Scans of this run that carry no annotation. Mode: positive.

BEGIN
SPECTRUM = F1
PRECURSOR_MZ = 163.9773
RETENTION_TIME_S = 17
peak,Product m/z,INTENSITY %
1,163.9767,100
2,162.1130,2
3,138.9750,2
4,138.9110,2
5,120.9669,6
6,120.0037,2
7,116.9953,1
8,103.0344,3
9,102.0515,1
END

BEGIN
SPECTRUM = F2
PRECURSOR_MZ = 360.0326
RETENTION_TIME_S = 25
peak,Product m/z,INTENSITY %
1,360.0306,100
2,316.0405,3
3,300.0753,6
4,285.8665,5
5,269.1718,4
6,264.0384,4
7,259.0112,7
8,240.9830,4
9,234.0526,4
10,231.0986,9
11,228.0987,5
12,215.9927,4
13,209.9843,4
14,203.2227,9
15,203.0984,4
16,199.0419,4
17,195.9904,4
18,188.0258,6
19,186.0108,4
20,184.0727,40
21,183.0693,5
22,182.0826,12
23,165.0562,12
24,152.0544,13
25,150.0567,3
26,147.0451,3
27,140.0020,6
28,137.0444,15
29,136.0782,13
30,135.0294,6
31,134.0872,5
32,133.0309,9
33,123.0505,5
34,123.0240,5
35,120.0628,3
36,88.0387,4
END

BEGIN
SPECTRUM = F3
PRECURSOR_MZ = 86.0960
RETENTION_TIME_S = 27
peak,Product m/z,INTENSITY %
1,86.0965,100
2,86.0587,6
3,85.0896,61
4,85.0584,10
END

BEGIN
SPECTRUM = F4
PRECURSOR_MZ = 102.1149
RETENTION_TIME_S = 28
peak,Product m/z,INTENSITY %
1,102.1143,100
2,94.1040,26
3,85.0878,39
END

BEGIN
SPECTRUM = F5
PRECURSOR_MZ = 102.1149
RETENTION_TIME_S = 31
peak,Product m/z,INTENSITY %
1,102.1134,75
2,85.0873,100
3,84.0817,32
4,81.0573,66
END

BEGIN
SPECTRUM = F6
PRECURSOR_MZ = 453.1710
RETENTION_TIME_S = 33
peak,Product m/z,INTENSITY %
1,453.1719,3
2,324.0816,4
3,323.0807,12
4,322.0770,100
5,322.0138,3
6,321.3722,2
7,305.0987,2
8,305.0713,2
9,304.0655,36
10,286.0556,15
11,276.0700,11
12,268.0504,2
13,259.0640,3
14,258.0608,19
15,245.0756,3
16,240.0488,12
17,222.0357,4
18,212.0569,14
19,194.0434,10
20,174.0383,4
21,156.0271,2
22,148.0570,3
23,147.0764,4
24,137.0442,26
25,133.1055,3
26,132.1010,81
27,132.0698,2
28,130.0486,10
29,113.0349,5
30,86.0966,12
END

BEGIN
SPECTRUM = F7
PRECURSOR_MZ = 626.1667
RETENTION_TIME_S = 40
peak,Product m/z,INTENSITY %
1,623.0267,6
2,615.1543,3
3,614.1517,6
4,613.1594,27
5,378.0376,3
6,355.0642,5
7,327.0762,14
8,322.0760,45
9,307.1040,3
10,306.1016,6
11,305.0966,100
12,304.0666,8
13,287.0842,5
14,286.0526,9
15,276.0732,6
16,259.0599,3
17,258.0616,9
18,257.0829,3
19,243.0446,2
20,241.0809,3
21,240.0485,4
22,235.0219,3
23,233.0325,3
24,231.0455,9
25,222.0368,4
26,213.0551,3
27,212.0588,5
28,185.0575,3
29,177.0342,3
30,176.0381,3
31,159.0466,2
32,158.0455,10
33,149.0632,5
34,148.0601,69
35,130.0493,17
36,84.0432,4
END

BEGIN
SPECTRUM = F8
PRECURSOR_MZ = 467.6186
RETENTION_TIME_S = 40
peak,Product m/z,INTENSITY %
1,409.0848,7
2,356.0757,4
3,355.0722,22
4,323.0768,13
5,322.0763,100
6,308.0977,9
7,307.0832,36
8,304.0649,33
9,288.0644,10
10,286.0552,20
11,276.0650,13
12,258.0578,34
13,245.0581,6
14,243.0383,7
15,240.0477,6
16,235.0198,13
17,233.0441,8
18,232.0424,7
19,231.0430,39
20,222.0388,9
21,213.0611,5
22,212.0535,25
23,211.0185,9
24,199.0688,6
25,194.0445,43
26,185.0372,10
27,179.0464,10
28,177.0338,18
29,176.0312,14
30,174.0398,6
31,166.0480,6
32,162.0212,6
33,148.0609,5
34,131.0439,12
35,130.0484,23
36,84.0440,20
END

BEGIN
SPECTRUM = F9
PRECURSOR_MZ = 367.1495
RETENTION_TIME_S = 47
peak,Product m/z,INTENSITY %
1,367.1475,100
2,350.1207,15
3,349.0801,8
4,320.0763,8
5,307.0894,15
6,277.1270,13
7,271.1153,9
8,257.0751,10
9,254.9796,12
10,254.0773,8
11,247.1078,47
12,236.9812,13
13,232.0470,10
14,230.0783,44
15,212.0737,11
16,208.9725,8
17,202.0863,12
18,196.0757,8
19,192.9773,9
20,188.0706,8
21,186.0942,9
22,184.0764,12
23,182.0587,22
24,179.0623,8
25,174.9829,10
26,170.0604,16
27,168.0814,18
28,166.0641,8
29,160.0750,10
30,158.0870,8
31,157.1085,9
32,156.0826,24
33,144.0818,28
34,137.0466,16
35,130.1271,8
36,130.0486,19
END

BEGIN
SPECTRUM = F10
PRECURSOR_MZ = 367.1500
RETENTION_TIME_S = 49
peak,Product m/z,INTENSITY %
1,367.1494,100
2,357.0859,8
3,357.0566,8
4,352.2006,11
5,337.2074,14
6,332.1179,25
7,311.2914,9
8,306.0735,9
9,296.0961,12
10,269.0879,9
11,269.0363,8
12,254.9784,8
13,250.9191,10
14,247.1061,32
15,241.9473,8
16,237.0910,11
17,236.9731,14
18,231.0863,12
19,230.0796,43
20,229.0968,16
21,225.9450,8
22,225.0721,8
23,218.9574,13
24,215.1109,11
25,212.0611,9
26,188.0676,15
27,184.0780,18
28,170.0543,9
29,156.0828,19
30,153.0566,11
31,146.0497,9
32,137.0513,17
33,134.0580,9
34,130.0662,20
35,130.0456,14
36,85.0321,8
END

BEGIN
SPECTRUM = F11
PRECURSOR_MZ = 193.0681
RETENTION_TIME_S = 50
peak,Product m/z,INTENSITY %
1,193.0684,25
2,190.0334,9
3,175.0958,6
4,174.9639,6
5,174.0507,7
6,173.9833,6
7,173.9569,6
8,173.9322,9
9,171.9840,7
10,170.9794,7
11,170.0662,100
12,168.9807,11
13,163.0267,8
14,150.9677,33
15,147.0634,4
16,146.0613,12
17,146.0242,5
18,137.0586,5
19,136.0607,91
20,135.0259,11
21,133.0243,8
22,132.9570,15
23,129.0029,11
24,128.9840,10
25,128.9646,9
26,118.9757,7
27,115.0165,3
28,104.9957,8
29,100.0104,8
30,88.0225,7
31,87.0454,8
END

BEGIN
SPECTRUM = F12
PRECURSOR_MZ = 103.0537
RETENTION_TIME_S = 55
peak,Product m/z,INTENSITY %
1,103.0536,100
2,85.0886,42
3,84.9595,9
END

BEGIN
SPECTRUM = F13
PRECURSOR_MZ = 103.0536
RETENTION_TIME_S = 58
peak,Product m/z,INTENSITY %
1,103.0538,100
2,88.0239,5
3,85.0908,15
4,77.0374,6
5,75.0918,4
END

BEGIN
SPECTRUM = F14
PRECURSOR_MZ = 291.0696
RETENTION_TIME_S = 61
peak,Product m/z,INTENSITY %
1,291.0714,53
2,255.0840,4
3,249.0976,4
4,246.0061,4
5,235.1568,5
6,209.0947,4
7,209.0027,2
8,207.0179,5
9,175.9947,4
10,173.0484,6
11,167.0916,5
12,166.0896,6
13,160.0301,11
14,159.0279,100
15,145.0594,3
16,132.9626,8
17,120.0792,10
18,119.0883,5
19,118.9245,4
20,118.0851,5
21,106.9937,7
22,102.0524,4
END

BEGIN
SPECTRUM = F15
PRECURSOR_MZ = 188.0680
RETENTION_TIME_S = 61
peak,Product m/z,INTENSITY %
1,188.0660,100
2,159.9612,6
3,153.0052,12
4,151.0815,9
5,149.0190,10
6,141.9611,11
7,140.9650,12
8,130.0847,14
9,128.9569,14
10,119.9726,12
11,119.0181,7
12,113.9638,12
13,98.9760,24
END

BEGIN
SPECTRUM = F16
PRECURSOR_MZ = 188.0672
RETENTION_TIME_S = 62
peak,Product m/z,INTENSITY %
1,188.0677,100
2,177.0146,6
3,169.9816,6
4,161.0117,7
5,159.9684,26
6,146.9928,11
7,146.0129,7
8,143.0712,10
9,142.0358,12
10,130.0830,7
11,129.0299,6
12,124.1213,14
13,124.0255,7
14,116.9854,13
15,113.9641,9
16,86.0962,35
17,84.9594,9
END

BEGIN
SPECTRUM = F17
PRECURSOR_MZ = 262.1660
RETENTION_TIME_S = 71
peak,Product m/z,INTENSITY %
1,262.1650,100
2,219.9340,3
3,217.9886,9
4,217.0257,3
5,204.0263,5
6,202.1140,7
7,200.9450,5
8,198.0346,9
9,195.0127,8
10,190.0095,7
11,185.0804,14
12,181.0891,4
13,178.0041,7
14,177.0424,7
15,177.0171,7
16,176.0158,7
17,175.9736,3
18,166.0827,5
19,157.0910,7
20,139.9951,4
21,120.0705,8
22,98.9739,9
23,85.0259,12
24,84.0792,5
END

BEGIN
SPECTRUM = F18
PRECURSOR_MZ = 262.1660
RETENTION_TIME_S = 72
peak,Product m/z,INTENSITY %
1,262.1638,100
2,253.0965,10
3,244.1413,15
4,235.9476,10
5,231.0473,11
6,225.0432,17
7,209.9873,10
8,206.9241,7
9,196.9522,10
10,195.9937,9
11,178.0114,10
12,177.9824,9
13,176.9856,12
14,176.0252,12
15,174.0196,5
16,166.0866,19
17,162.9998,12
18,156.9771,8
19,155.0042,11
20,147.0266,8
21,145.0479,10
22,133.1033,12
23,131.0466,8
24,131.0133,9
25,121.1021,16
26,120.0833,7
27,102.0575,11
END

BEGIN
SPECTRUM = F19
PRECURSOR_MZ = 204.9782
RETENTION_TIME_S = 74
peak,Product m/z,INTENSITY %
1,204.9780,22
2,202.1250,8
3,199.0319,11
4,195.9617,9
5,195.0189,38
6,194.9903,20
7,183.0186,16
8,181.9937,8
9,180.9861,12
10,178.9818,5
11,176.9828,100
12,173.9892,7
13,169.1059,10
14,163.9584,10
15,163.0154,9
16,162.9917,8
17,162.0532,10
18,158.9805,14
19,158.0194,27
20,157.9734,9
21,150.9656,15
22,139.9967,7
23,133.9582,6
24,132.9611,10
25,131.9592,5
26,125.9850,9
27,121.9633,9
28,116.9886,10
29,116.9448,9
30,113.9580,12
31,98.9756,18
32,85.0554,13
END

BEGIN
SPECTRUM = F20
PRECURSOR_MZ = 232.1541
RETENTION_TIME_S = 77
peak,Product m/z,INTENSITY %
1,232.1518,100
2,209.0244,5
3,208.9740,5
4,204.0193,6
5,195.8174,11
6,190.9633,35
7,189.9645,5
8,180.9977,6
9,180.9737,4
10,173.9557,8
11,162.9668,15
12,158.0115,5
13,144.9607,4
14,144.1015,5
15,127.9485,8
16,118.9470,12
17,115.0893,10
18,85.0282,20
END

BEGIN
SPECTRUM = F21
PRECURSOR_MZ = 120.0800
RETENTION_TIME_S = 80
peak,Product m/z,INTENSITY %
1,120.0789,100
2,115.0069,10
3,102.0558,11
END

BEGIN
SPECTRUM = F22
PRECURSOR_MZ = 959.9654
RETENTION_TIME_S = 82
peak,Product m/z,INTENSITY %
1,959.9667,100
2,957.9876,12
3,954.6132,6
4,948.7590,6
5,926.9775,4
6,895.9828,5
7,889.0021,4
8,864.8355,3
9,859.3489,7
10,852.7826,7
11,824.6233,4
12,797.7520,4
13,781.4614,4
14,746.7090,4
15,744.3548,7
16,723.2525,7
17,718.8440,4
18,706.1826,5
19,705.6777,4
20,693.9583,3
21,675.6513,4
22,666.7296,4
23,630.1071,5
24,603.8133,5
25,580.9980,4
26,533.4041,5
27,481.9492,4
28,473.0938,4
29,449.3934,6
30,435.9804,4
31,428.0160,7
32,412.8737,8
33,356.0444,4
34,343.9260,5
35,252.0799,4
36,203.2110,5
END

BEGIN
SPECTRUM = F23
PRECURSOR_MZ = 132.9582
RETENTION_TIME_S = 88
peak,Product m/z,INTENSITY %
1,132.9594,91
2,130.9948,17
3,121.0090,32
4,115.0508,20
5,90.0522,100
6,86.0961,77
END

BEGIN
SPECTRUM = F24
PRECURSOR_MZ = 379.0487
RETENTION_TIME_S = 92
peak,Product m/z,INTENSITY %
1,361.0400,6
2,356.3959,6
3,355.9313,8
4,355.1912,6
5,349.0687,4
6,348.0724,23
7,345.9852,5
8,336.1652,5
9,334.9347,5
10,330.0588,12
11,327.0036,5
12,306.0421,5
13,302.0466,5
14,300.1906,5
15,295.9989,9
16,287.9545,5
17,284.1023,6
18,280.9745,5
19,264.8427,4
20,261.0828,6
21,252.9847,5
22,246.8619,7
23,232.0819,12
24,216.0268,7
25,210.0181,5
26,190.9995,5
27,177.0596,7
28,166.0834,5
29,166.0566,7
30,164.0574,10
31,154.9406,5
32,136.0616,100
33,129.1392,6
34,126.0473,6
35,119.0393,7
36,117.0505,5
END

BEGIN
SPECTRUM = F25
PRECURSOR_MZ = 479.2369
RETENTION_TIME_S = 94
peak,Product m/z,INTENSITY %
1,479.2355,100
2,476.2128,5
3,473.5597,4
4,464.0805,8
5,440.8806,4
6,434.8903,3
7,419.2395,4
8,417.2236,5
9,392.7335,4
10,386.0313,4
11,380.1346,10
12,339.1545,5
13,326.0436,3
14,299.1962,4
15,277.1035,4
16,274.9709,3
17,257.1649,5
18,256.1308,4
19,252.0712,13
20,249.0733,5
21,245.0704,4
22,234.1096,4
23,223.1009,4
24,206.0603,4
25,191.0319,4
26,188.0532,5
27,183.0756,6
28,152.0604,20
29,139.9698,4
30,136.0573,6
31,135.0251,4
32,134.0433,6
33,129.1019,20
34,116.0683,3
35,112.0502,10
36,97.0296,7
END

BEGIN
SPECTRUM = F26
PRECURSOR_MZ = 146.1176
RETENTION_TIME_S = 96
peak,Product m/z,INTENSITY %
1,146.1136,93
2,133.9773,9
3,127.0376,11
4,123.0007,7
5,121.9725,12
6,104.0052,7
7,102.0124,11
8,101.1212,13
9,100.1107,100
10,86.0935,11
END

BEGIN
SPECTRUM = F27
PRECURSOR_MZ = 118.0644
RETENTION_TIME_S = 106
peak,Product m/z,INTENSITY %
1,118.0634,100
2,91.0531,5
END

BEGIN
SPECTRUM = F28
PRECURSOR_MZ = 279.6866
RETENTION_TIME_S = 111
peak,Product m/z,INTENSITY %
1,272.9338,10
2,267.1946,13
3,263.9269,11
4,257.1800,21
5,248.1016,13
6,247.0842,11
7,243.1130,12
8,237.0315,13
9,235.1868,10
10,222.1703,10
11,213.1464,10
12,207.0146,10
13,206.1555,100
14,195.1434,15
15,183.1521,49
16,181.1010,10
17,171.1131,12
18,166.0852,27
19,162.0419,14
20,150.0576,18
21,146.1043,15
22,143.1175,10
23,136.0580,10
24,134.9948,15
25,131.0512,11
26,125.0933,10
27,123.1144,12
28,122.0264,11
29,120.0825,28
30,119.0571,10
31,116.0696,40
32,86.0975,19
33,85.0636,11
END

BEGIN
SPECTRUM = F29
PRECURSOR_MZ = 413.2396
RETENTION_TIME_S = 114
peak,Product m/z,INTENSITY %
1,413.2403,100
2,411.2060,20
3,407.2197,15
4,406.1487,13
5,402.2471,21
6,387.7325,16
7,377.2004,14
8,341.1805,19
9,299.8785,18
10,285.1689,17
11,281.1045,18
12,270.1251,13
13,259.1474,15
14,255.1442,14
15,247.0742,15
16,246.1767,16
17,226.1405,24
18,211.1435,21
19,209.1351,23
20,199.1057,13
21,185.0914,50
22,181.1029,17
23,167.0820,15
24,153.0970,17
25,141.1072,18
26,138.0654,15
27,130.0506,18
28,129.1017,37
29,120.0800,15
30,116.0716,22
31,115.0529,14
32,110.0725,17
33,104.0519,22
34,86.0976,38
35,84.0813,30
END

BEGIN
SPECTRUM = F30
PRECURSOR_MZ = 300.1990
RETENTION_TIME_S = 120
peak,Product m/z,INTENSITY %
1,300.2001,100
2,298.6950,19
3,298.1687,18
4,291.1959,15
5,244.1373,13
6,238.1061,12
7,236.0596,11
8,224.0783,14
9,221.1160,14
10,216.1150,11
11,213.0836,14
12,211.1431,11
13,206.1434,13
14,202.1012,10
15,199.1141,13
16,195.1497,11
17,193.1387,21
18,192.0513,11
19,166.0699,11
20,165.1084,12
21,159.0672,17
22,141.9861,11
23,141.0988,21
24,140.0339,11
25,136.0844,10
26,136.0659,25
27,132.0978,10
28,130.0847,10
29,123.1139,16
30,120.0810,27
31,116.0730,19
32,104.0500,15
33,103.0531,14
34,99.0821,11
35,93.0731,19
36,83.9826,12
END

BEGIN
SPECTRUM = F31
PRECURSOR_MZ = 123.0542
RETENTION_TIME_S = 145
peak,Product m/z,INTENSITY %
1,123.0542,100
2,117.0666,5
3,105.0673,6
4,105.0434,8
5,100.9509,6
6,79.0549,5
END

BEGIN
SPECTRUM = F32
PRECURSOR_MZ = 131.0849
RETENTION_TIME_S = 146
peak,Product m/z,INTENSITY %
1,131.0840,100
2,127.0126,4
3,120.0258,4
4,116.0641,4
5,113.9638,11
6,108.9129,3
7,103.0802,4
8,103.0487,5
9,91.0526,5
10,90.0541,4
11,86.0961,5
END

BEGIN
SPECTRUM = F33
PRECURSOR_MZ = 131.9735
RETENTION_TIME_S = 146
peak,Product m/z,INTENSITY %
1,131.9733,100
2,129.0694,16
3,116.0602,27
4,115.0536,14
5,113.9600,29
6,111.0186,9
7,86.0912,18
END

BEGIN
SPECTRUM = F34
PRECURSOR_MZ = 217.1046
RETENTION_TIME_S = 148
peak,Product m/z,INTENSITY %
1,217.1045,100
2,195.0535,4
3,193.0092,10
4,192.9772,5
5,187.9717,13
6,187.0781,6
7,174.9511,5
8,173.9829,9
9,171.0829,6
10,158.0120,7
11,155.0621,8
12,154.0608,5
13,153.0054,7
14,135.9286,9
15,133.9208,5
16,128.0603,7
17,118.0730,8
END

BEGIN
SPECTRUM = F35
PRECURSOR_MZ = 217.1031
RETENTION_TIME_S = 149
peak,Product m/z,INTENSITY %
1,217.1047,100
2,209.0454,8
3,206.8948,5
4,204.0758,13
5,201.9377,6
6,191.9757,7
7,190.0171,10
8,186.2290,12
9,176.0104,13
10,175.0192,7
11,155.9664,13
12,135.0047,9
13,111.9785,5
14,75.0909,6
END

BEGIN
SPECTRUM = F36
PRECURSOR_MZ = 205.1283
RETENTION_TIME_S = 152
peak,Product m/z,INTENSITY %
1,205.1272,100
2,198.9924,9
3,188.0707,5
4,187.1147,23
5,178.1191,9
6,176.9875,9
7,173.1004,17
8,164.0938,10
9,163.1149,9
10,163.0258,12
11,146.0594,7
12,141.0894,11
END

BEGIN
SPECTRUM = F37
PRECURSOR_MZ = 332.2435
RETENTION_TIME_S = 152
peak,Product m/z,INTENSITY %
1,332.2437,100
2,330.1500,7
3,308.0847,6
4,299.1639,7
5,297.1132,6
6,283.0020,6
7,280.8614,8
8,250.1216,8
9,248.9944,7
10,246.9751,7
11,243.0510,5
12,227.1983,5
13,217.0969,6
14,206.0553,8
15,193.0856,6
16,169.0271,5
17,137.0565,8
18,136.0562,9
19,135.0904,6
20,117.0900,6
21,86.0333,4
22,85.0285,36
END

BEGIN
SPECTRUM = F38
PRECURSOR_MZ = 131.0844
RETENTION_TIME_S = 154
peak,Product m/z,INTENSITY %
1,131.0843,100
2,129.0636,10
3,113.9638,21
4,90.0541,10
5,86.0921,10
END

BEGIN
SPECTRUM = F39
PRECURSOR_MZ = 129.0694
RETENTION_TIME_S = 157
peak,Product m/z,INTENSITY %
1,129.0669,100
2,111.9710,5
3,84.0764,5
4,83.0519,7
END

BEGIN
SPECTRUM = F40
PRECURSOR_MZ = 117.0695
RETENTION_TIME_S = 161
peak,Product m/z,INTENSITY %
1,117.0689,100
2,115.0549,28
END

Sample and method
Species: Mus musculus
Instrument: Bruker impact HD (Q-TOF)
Preparation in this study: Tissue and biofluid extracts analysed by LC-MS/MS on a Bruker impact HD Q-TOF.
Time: embryonic day 17.5
Study: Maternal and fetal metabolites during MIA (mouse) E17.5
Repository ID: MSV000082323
